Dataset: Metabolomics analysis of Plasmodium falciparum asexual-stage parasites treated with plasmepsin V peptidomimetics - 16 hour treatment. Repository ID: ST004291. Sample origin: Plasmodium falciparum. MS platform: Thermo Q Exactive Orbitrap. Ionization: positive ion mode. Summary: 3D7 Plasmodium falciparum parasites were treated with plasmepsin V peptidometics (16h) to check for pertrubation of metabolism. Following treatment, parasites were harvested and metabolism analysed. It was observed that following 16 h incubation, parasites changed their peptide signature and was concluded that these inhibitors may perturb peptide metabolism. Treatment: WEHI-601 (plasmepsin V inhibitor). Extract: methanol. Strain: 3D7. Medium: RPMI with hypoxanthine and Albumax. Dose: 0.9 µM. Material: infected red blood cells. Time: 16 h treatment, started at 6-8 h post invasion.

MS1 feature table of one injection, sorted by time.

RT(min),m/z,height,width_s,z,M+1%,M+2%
4.58,762.517,7.4e4,17,-,-,-
4.58,647.616,6.4e4,14,-,-,-
4.59,215.102,1.9e5,4,-,-,-
4.59,432.280,1.7e5,5,-,-,-
4.59,764.601,1.5e5,6,-,-,-
4.59,464.334,1.3e5,10,-,-,-
4.59,820.540,1.3e5,6,-,-,-
4.59,90.520,1.2e5,9,-,-,-
4.61,788.671,3.6e5,105,-,-,-
4.61,388.253,2.1e5,6,-,-,-
4.61,154.086,1.7e5,9,-,-,-
4.61,230.247,1.7e5,7,-,-,-
4.61,87.176,1.6e5,5,-,-,-
4.61,239.138,1.2e5,6,-,-,-
4.61,617.510,4.9e4,11,-,-,-
4.62,453.844,3.5e5,9,-,-,-
4.62,224.091,1.7e5,8,-,-,-
4.62,85.064,5.1e4,5,-,-,-
4.62,210.076,4.4e4,6,-,-,-
4.64,240.086,3.4e5,5,-,-,-
4.64,331.254,3.2e5,6,-,-,-
4.64,272.112,2.0e5,5,-,-,-
4.64,172.133,1.7e5,9,-,-,-
4.64,843.724,1.4e5,10,-,-,-
4.64,497.308,1.0e5,6,-,-,-
4.64,424.278,8.9e4,6,-,-,-
4.64,186.076,6.6e4,6,-,-,-
4.64,100.109,6.0e4,6,-,-,-
4.65,372.249,4.1e5,3,-,-,-
4.65,196.097,3.7e5,12,-,-,-
4.65,184.097,3.5e5,5,-,-,-
4.65,232.118,3.4e5,4,-,-,-
4.65,393.222,3.2e5,3,-,-,-
4.65,421.159,3.0e5,3,-,-,-
4.65,227.677,2.8e5,4,-,-,-
4.65,615.179,2.7e5,5,-,-,-
4.65,173.081,2.7e5,4,-,-,-
4.65,195.065,2.5e5,3,-,-,-
4.65,308.902,2.2e5,3,-,-,-
4.65,180.065,2.0e5,5,-,-,-
4.65,183.101,2.0e5,3,-,-,-
4.65,87.624,1.9e5,5,-,-,-
4.65,336.179,1.8e5,4,-,-,-
4.65,100.112,1.6e5,7,-,-,-
4.65,288.155,1.6e5,3,-,-,-
4.65,214.107,1.6e5,6,-,-,-
4.65,157.086,1.5e5,3,-,-,-
4.65,476.250,1.5e5,4,-,-,-
4.65,256.175,1.3e5,3,-,-,-
4.65,280.079,1.0e5,4,-,-,-
4.65,200.092,6.5e4,5,-,-,-
4.67,230.102,2.9e5,8,-,-,-
4.67,259.165,2.4e5,6,-,-,-
4.67,308.568,2.3e5,5,-,-,-
4.67,220.058,1.5e5,18,-,-,-
4.67,204.087,6.4e4,12,-,-,-
4.67,156.101,4.2e4,9,-,-,-
4.68,473.841,1.3e5,4,-,-,-
4.68,473.340,1.3e5,4,-,-,-
4.68,794.567,1.2e5,3,-,-,-
4.70,195.122,3.9e5,24,-,-,-
4.70,360.255,3.3e5,11,2,48,-
4.70,166.050,2.8e5,50,-,-,-
4.70,754.571,2.0e5,24,-,-,-
4.70,404.388,1.7e5,10,-,-,-
4.70,355.368,1.7e5,5,-,-,-
4.70,300.289,1.5e5,26,-,-,-
4.70,836.538,9.1e4,13,-,-,-
4.70,733.614,7.6e4,14,-,-,-
4.70,124.087,7.5e4,7,-,-,-
4.70,148.039,6.9e4,3,-,-,-
4.72,383.330,1.4e5,25,-,-,-
4.72,226.180,1.4e5,9,-,-,-
4.72,151.096,1.4e5,28,-,-,-
4.72,179.106,1.3e5,11,-,-,-
4.72,186.124,1.3e5,37,-,-,-
4.72,385.346,1.0e5,11,-,-,-
4.72,87.176,9.1e4,14,-,-,-
4.72,256.263,9.0e4,7,-,-,-
4.72,250.118,8.9e4,23,-,-,-
4.72,800.668,8.0e4,7,-,-,-
4.72,87.735,7.2e4,6,-,-,-
4.72,539.416,4.1e4,7,-,-,-
4.72,425.339,4.1e4,9,-,-,-
4.73,247.166,3.1e5,14,-,-,-
4.73,90.520,8.9e4,11,-,-,-
4.73,739.507,6.5e4,5,-,-,-
4.75,822.555,1.1e5,13,-,-,-
4.75,833.650,7.1e4,7,-,-,-
4.75,90.406,4.5e4,78,-,-,-
4.76,358.892,2.1e5,153,-,-,-
4.76,638.570,1.0e5,54,-,-,-
4.78,129.957,1.2e5,134,-,-,-
4.78,711.425,9.9e4,5,-,-,-
4.78,355.715,8.3e4,6,-,-,-
4.78,340.347,6.5e4,5,-,-,-
4.78,356.371,6.3e4,8,-,-,-
4.78,172.097,5.8e4,7,-,-,-
4.78,212.149,5.8e4,12,-,-,-
4.78,837.543,5.0e4,9,-,-,-
4.79,269.128,1.3e5,23,-,-,-
4.79,90.633,7.7e4,7,-,-,-
4.79,771.570,6.2e4,11,-,-,-
4.79,775.540,6.2e4,18,-,-,-
4.81,171.113,4.1e5,66,-,-,-
4.81,768.543,4.0e5,44,1,49,-
4.81,194.117,2.1e5,102,-,-,-
4.81,705.836,1.4e5,5,-,-,-
4.81,755.574,7.1e4,15,-,-,-
4.81,284.294,5.9e4,6,-,-,-
4.81,577.517,4.7e4,16,-,-,-
4.81,214.099,4.5e4,14,-,-,-
4.82,648.627,3.5e5,77,1,49,-
4.82,762.506,9.8e4,10,-,-,-
4.82,361.327,5.4e4,13,-,-,-
4.82,410.337,5.1e4,6,-,-,-
4.84,827.697,1.0e5,10,-,-,-
4.84,87.735,7.6e4,11,-,-,-
4.84,188.032,7.1e4,15,-,-,-
4.84,834.523,6.3e4,22,-,-,-
4.86,214.090,2.0e5,67,-,-,-
4.86,87.624,1.3e5,40,-,-,-
4.86,268.104,9.6e4,49,-,-,-
4.86,236.922,6.4e4,30,-,-,-
4.86,692.520,4.6e4,14,-,-,-
4.87,508.846,1.6e5,171,-,-,-
4.87,486.831,1.4e5,11,-,-,-
4.87,779.576,1.3e5,39,-,-,-
4.87,235.921,8.2e4,107,-,-,-
4.87,613.559,6.8e4,14,-,-,-
4.87,192.069,6.2e4,12,-,-,-
4.87,128.070,5.8e4,14,-,-,-
4.87,757.619,5.5e4,20,-,-,-
4.89,946.792,1.2e5,12,-,-,-
4.89,670.610,8.6e4,53,1,26,-
4.89,104.070,5.1e4,18,-,-,-
4.89,185.042,4.4e4,9,-,-,-
4.90,212.935,3.7e5,135,-,-,-
4.90,118.086,2.0e5,75,-,-,-
4.90,754.574,1.5e5,24,-,-,-
4.90,749.527,4.5e4,5,-,-,-
4.92,632.846,4.0e5,176,-,-,-
4.92,274.934,3.1e5,152,-,-,-
4.92,256.059,8.0e4,19,-,-,-
4.92,639.575,6.5e4,13,-,-,-
4.92,384.334,6.2e4,14,-,-,-
4.92,166.975,5.9e4,6,-,-,-
4.92,506.874,5.5e4,9,-,-,-
4.93,614.809,7.8e4,13,-,-,-
4.95,208.938,1.1e5,118,-,-,-
4.95,592.830,7.6e4,19,-,-,-
4.95,650.638,6.5e4,8,-,-,-
4.95,641.591,4.7e4,5,-,-,-
4.95,660.554,3.9e4,15,-,-,-
4.97,615.402,2.6e5,20,1,49,-
4.97,637.384,7.1e4,19,-,-,-
4.97,142.086,4.7e4,25,-,-,-
4.97,172.116,4.4e4,11,-,-,-
4.98,442.900,2.5e5,148,-,-,-
4.98,135.101,8.8e4,45,-,-,-
4.98,792.550,8.1e4,10,-,-,-
4.98,341.885,5.9e4,11,-,-,-
4.98,117.091,5.5e4,5,-,-,-
4.98,87.518,4.5e4,13,-,-,-
5.00,570.846,2.5e5,177,-,-,-
5.00,812.599,1.9e5,11,-,-,-
5.00,152.128,9.6e4,29,-,-,-
5.00,157.083,9.5e4,20,-,-,-
5.00,87.735,5.3e4,6,-,-,-
5.00,844.732,5.1e4,9,-,-,-
5.00,773.647,5.0e4,9,-,-,-
5.00,1220.722,4.6e4,12,-,-,-
5.00,885.794,4.6e4,11,-,-,-
5.00,465.886,4.2e4,14,-,-,-
5.00,528.889,4.1e4,9,-,-,-
5.01,212.033,9.2e4,38,-,-,-
5.01,559.855,6.6e4,6,-,-,-
5.01,714.505,3.7e4,13,-,-,-
5.03,636.554,7.1e4,7,-,-,-
5.04,530.828,9.4e4,166,-,-,-
5.04,393.864,7.6e4,11,-,-,-
5.04,128.935,6.4e4,6,-,-,-
5.04,296.051,4.6e4,7,-,-,-
5.06,404.388,2.3e5,6,-,-,-
5.06,195.101,2.2e5,174,-,-,-
5.06,179.106,1.4e5,95,-,-,-
5.06,114.091,1.3e5,44,-,-,-
5.06,813.620,1.1e5,6,-,-,-
5.06,1074.739,5.9e4,5,-,-,-
5.06,392.287,5.9e4,11,-,-,-
5.06,620.596,5.2e4,14,-,-,-
5.06,749.584,4.4e4,11,-,-,-
5.06,695.850,4.1e4,25,-,-,-
5.08,781.595,8.2e4,16,-,-,-
5.08,581.836,4.1e4,6,-,-,-
5.09,745.550,9.8e4,22,-,-,-
5.09,692.519,6.3e4,7,-,-,-
5.09,466.843,4.6e4,5,-,-,-
5.09,236.072,4.0e4,13,-,-,-
5.11,358.918,4.2e5,162,-,-,-
5.11,610.864,3.4e5,174,1,11,-
5.11,694.846,3.0e5,175,-,-,-
5.11,537.874,7.9e4,23,-,-,-
5.11,90.633,6.6e4,18,-,-,-
5.11,781.547,5.5e4,22,-,-,-
5.11,222.112,5.1e4,10,-,-,-
5.11,472.357,4.4e4,18,-,-,-
5.11,948.772,4.1e4,8,-,-,-
5.11,671.613,3.7e4,9,-,-,-
5.12,224.128,6.5e4,25,-,-,-
5.12,128.943,6.2e4,4,-,-,-
5.12,87.735,5.0e4,7,-,-,-
5.12,435.855,4.3e4,11,-,-,-
5.14,130.957,7.5e4,104,-,-,-
5.14,527.886,6.8e4,85,-,-,-
5.14,650.638,5.2e4,8,-,-,-
5.14,840.700,4.8e4,55,-,-,-
5.14,838.553,4.2e4,21,-,-,-
5.15,297.921,6.1e4,57,-,-,-
5.15,617.510,4.4e4,22,-,-,-
5.15,230.139,4.3e4,5,-,-,-
5.17,828.699,5.3e4,13,-,-,-
5.17,87.518,4.2e4,17,-,-,-
5.17,146.096,4.0e4,8,-,-,-
5.17,499.829,3.8e4,6,-,-,-
5.19,780.590,1.2e5,45,-,-,-
5.19,748.571,8.2e4,15,-,-,-
5.19,355.063,6.4e4,22,-,-,-
5.19,239.088,5.7e4,4,-,-,-
5.20,163.123,1.7e5,14,-,-,-
5.20,506.873,5.6e4,19,-,-,-
5.20,148.039,5.3e4,22,-,-,-
5.20,169.949,4.4e4,39,-,-,-
5.20,755.575,4.2e4,12,-,-,-
5.20,675.337,3.8e4,7,-,-,-
5.22,716.828,3.7e5,176,-,-,-
5.22,486.866,3.1e5,175,1,6,-
5.22,549.868,5.0e4,5,-,-,-
5.23,424.863,2.6e5,175,-,-,-
5.23,398.884,8.8e4,156,-,-,-
5.23,696.819,3.9e4,11,-,-,-
5.23,146.081,3.8e4,9,-,-,-
5.25,486.837,1.4e5,176,-,-,-
5.26,552.809,1.9e5,173,-,-,-
5.26,471.352,1.5e5,57,-,-,-
5.26,146.060,7.4e4,33,-,-,-
5.28,145.097,3.7e4,10,-,-,-
5.28,381.878,3.7e4,16,-,-,-
5.30,128.972,6.2e4,11,-,-,-
5.31,592.832,9.4e4,147,-,-,-
5.31,87.400,6.3e4,11,-,-,-
5.31,612.834,4.5e4,17,-,-,-
5.31,199.169,4.1e4,14,-,-,-
5.31,315.300,3.8e4,12,-,-,-
5.33,128.963,6.0e4,10,-,-,-
5.33,128.966,4.3e4,15,-,-,-
5.33,192.159,3.7e4,11,-,-,-
5.34,743.538,7.3e4,15,-,-,-
5.34,250.188,4.8e4,25,-,-,-
5.34,405.391,4.6e4,10,-,-,-
5.36,128.943,5.9e4,25,-,-,-
5.38,319.903,5.5e4,8,-,-,-
5.38,850.587,4.1e4,12,-,-,-
5.38,236.072,4.1e4,9,-,-,-
5.39,747.828,1.1e5,154,-,-,-
5.41,177.127,1.3e5,127,-,-,-
5.41,404.388,1.3e5,9,-,-,-
5.41,171.149,8.7e4,159,-,-,-
5.41,130.966,6.2e4,13,-,-,-
5.41,251.164,6.0e4,16,-,-,-
5.42,268.190,1.3e5,167,-,-,-
5.42,161.096,9.9e4,167,-,-,-
5.42,537.874,7.7e4,7,-,-,-
5.42,829.714,7.4e4,74,-,-,-
5.42,495.883,5.6e4,18,-,-,-
5.42,466.844,4.3e4,27,-,-,-
5.42,90.744,3.7e4,6,-,-,-
5.44,778.828,2.5e5,175,1,13,-
5.44,559.855,5.8e4,7,-,-,-
5.46,738.810,1.4e5,173,-,-,-
5.46,87.735,3.8e4,4,-,-,-
5.47,748.578,8.7e4,31,-,-,-
5.47,1032.754,4.2e4,17,-,-,-
5.50,106.971,7.8e4,120,-,-,-
5.50,177.091,4.8e4,93,-,-,-
5.52,87.518,4.4e4,10,-,-,-
5.53,665.820,4.1e4,9,-,-,-
5.55,123.055,1.6e5,7,-,-,-
5.55,128.969,5.9e4,10,-,-,-
5.55,134.081,5.7e4,8,-,-,-
5.55,246.169,4.0e4,7,-,-,-
5.57,128.937,5.6e4,11,-,-,-
5.57,844.730,3.9e4,29,-,-,-
5.57,90.744,3.7e4,9,-,-,-
5.58,370.354,7.3e4,12,-,-,-
5.60,1158.719,4.4e4,38,-,-,-
5.60,87.518,4.3e4,4,-,-,-
5.60,528.888,4.0e4,11,-,-,-
5.60,762.504,3.9e4,36,-,-,-
5.63,90.744,4.3e4,10,-,-,-
5.63,128.934,4.1e4,10,-,-,-
5.65,843.303,3.7e4,19,-,-,-
5.66,862.810,1.2e5,171,-,-,-
5.66,87.400,4.1e4,9,-,-,-
5.68,381.903,5.2e4,19,-,-,-
5.68,782.772,4.1e4,12,-,-,-
5.69,87.518,4.1e4,7,-,-,-
5.71,1063.744,4.8e4,5,-,-,-
5.71,633.348,3.8e4,14,-,-,-
5.73,948.770,4.4e4,41,-,-,-
5.73,696.816,4.3e4,10,-,-,-
5.74,885.294,3.7e4,7,-,-,-
5.76,1030.776,1.2e5,167,-,-,-
5.76,858.647,3.9e4,15,-,-,-
5.82,90.633,7.0e4,78,-,-,-
5.82,112.087,5.0e4,78,-,-,-
5.84,658.773,8.3e4,153,-,-,-
5.84,404.388,4.3e4,11,-,-,-
5.84,87.518,3.8e4,12,-,-,-
5.87,134.081,7.4e4,10,-,-,-
5.87,130.086,3.8e4,8,-,-,-
5.89,654.828,2.0e5,177,-,-,-
5.89,717.831,4.4e4,105,-,-,-
5.90,123.055,9.4e4,15,-,-,-
5.90,689.557,4.6e4,11,-,-,-
5.92,128.957,8.7e4,11,-,-,-
5.92,774.591,7.0e4,11,-,-,-
5.92,128.970,6.9e4,13,-,-,-
5.92,128.943,5.0e4,17,-,-,-
5.93,590.856,1.0e5,158,-,-,-
5.95,811.798,6.6e4,8,-,-,-
5.97,235.080,4.0e4,7,-,-,-
5.97,720.773,3.9e4,29,-,-,-
5.98,836.670,1.8e5,116,-,-,-
5.98,915.793,6.9e4,105,1,17,-
5.98,251.164,4.9e4,7,-,-,-
6.00,857.645,5.6e4,132,-,-,-
6.00,760.789,4.9e4,122,-,-,-
6.00,128.972,4.6e4,5,-,-,-
6.00,1147.729,3.9e4,44,-,-,-
6.01,128.963,6.3e4,55,-,-,-
6.03,413.858,8.3e4,77,-,-,-
6.03,128.934,5.6e4,6,-,-,-
6.05,87.624,3.8e4,10,-,-,-
6.06,674.836,1.2e5,161,1,9,-
6.06,537.874,6.7e4,83,-,-,-
6.06,185.128,5.8e4,94,-,-,-
6.08,812.549,6.4e4,28,-,-,-
6.08,928.756,4.0e4,77,-,-,-
6.13,927.285,3.9e4,23,2,79,-
6.14,873.801,9.4e4,142,-,-,-
6.14,128.962,6.5e4,61,-,-,-
6.14,128.943,4.8e4,15,-,-,-
6.14,1032.754,3.7e4,52,-,-,-
6.16,800.810,3.2e5,175,-,-,-
6.16,592.798,4.7e4,44,-,-,-
6.16,399.347,3.8e4,19,-,-,-
6.17,801.312,3.7e4,16,-,-,-
6.24,1041.766,6.0e4,18,-,-,-
6.26,842.800,1.5e5,152,-,-,-
6.27,1011.266,3.9e4,20,2,87,-
6.29,1116.734,4.2e4,24,-,-,-
6.29,744.550,4.2e4,18,-,-,-
6.32,130.159,7.7e4,120,-,-,-
6.34,822.793,1.1e5,164,1,9,-
6.34,676.809,1.1e5,165,-,-,-
6.34,990.757,7.2e4,111,-,-,-
6.34,969.776,3.7e4,17,-,-,-
6.35,1136.740,1.0e5,128,-,-,-
6.35,895.783,7.4e4,122,-,-,-
6.37,780.541,5.2e4,17,-,-,-
6.37,128.968,4.4e4,9,-,-,-
6.42,621.855,1.2e5,117,-,-,-
6.42,506.874,6.8e4,17,-,-,-
6.42,1094.748,6.5e4,113,-,-,-
6.47,1074.738,5.3e4,88,-,-,-
6.50,1010.766,9.1e4,110,-,-,-
6.51,968.774,1.9e5,170,-,-,-
6.53,612.834,4.5e4,15,-,-,-
6.55,999.775,7.4e4,111,-,-,-
6.55,128.943,4.5e4,13,-,-,-
6.55,748.328,3.7e4,4,-,-,-
6.56,884.792,2.3e5,172,-,-,-
6.56,859.659,4.7e4,113,-,-,-
6.58,170.081,1.0e5,62,-,-,-
6.58,769.810,8.6e4,114,-,-,-
6.58,128.937,5.1e4,14,-,-,-
6.58,1178.731,4.7e4,54,-,-,-
6.58,466.844,4.7e4,20,-,-,-
6.58,539.847,4.0e4,33,-,-,-
6.63,643.837,1.0e5,122,-,-,-
6.63,780.802,3.7e4,12,-,-,-
6.64,663.847,1.1e5,155,-,-,-
6.68,579.864,9.5e4,145,-,-,-
6.68,864.784,5.6e4,48,-,-,-
6.68,284.221,5.3e4,150,-,-,-
6.69,812.546,5.2e4,55,-,-,-
6.69,1189.723,4.3e4,55,-,-,-
6.74,789.818,1.1e5,144,-,-,-
6.77,906.774,8.3e4,147,-,-,-
